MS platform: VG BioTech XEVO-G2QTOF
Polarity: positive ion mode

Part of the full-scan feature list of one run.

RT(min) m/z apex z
12.77 392.040 7.8e2 -
12.77 391.043 5.2e2 -
12.77 525.222 4.3e2 -
12.77 178.990 1.0e3 -
12.77 110.008 1.0e3 -
12.77 153.032 9.2e2 -
12.77 411.101 6.4e2 -
12.77 91.007 6.2e2 -
12.77 121.065 5.7e2 -
12.77 455.127 5.1e2 -
12.77 366.101 5.0e2 -
12.77 249.046 4.6e2 -
12.77 153.960 4.4e2 -
12.77 633.124 4.1e2 -
12.77 200.126 3.6e2 -
12.77 184.019 3.5e2 -
12.78 99.969 1.0e3 -
12.78 144.988 9.6e2 -
12.78 138.054 9.5e2 -
12.78 190.977 8.4e2 -
12.78 114.016 7.6e2 -
12.78 249.124 7.6e2 -
12.78 116.070 6.0e2 -
12.78 382.095 5.3e2 -
12.78 307.075 4.8e2 -
12.78 425.164 3.8e2 -
12.78 92.501 3.7e2 -
12.78 393.056 6.6e2 1
12.78 137.963 6.1e2 -
12.78 382.928 4.7e2 -
12.78 118.086 3.8e2 -
12.78 127.038 9.0e2 -
12.78 447.045 7.4e2 -
12.78 399.048 5.4e2 -
12.78 201.023 4.0e2 -
12.78 85.029 4.4e2 -
12.78 203.560 8.8e2 -
12.78 341.901 7.3e2 -
12.78 449.109 6.4e2 -
12.78 343.926 5.9e2 -
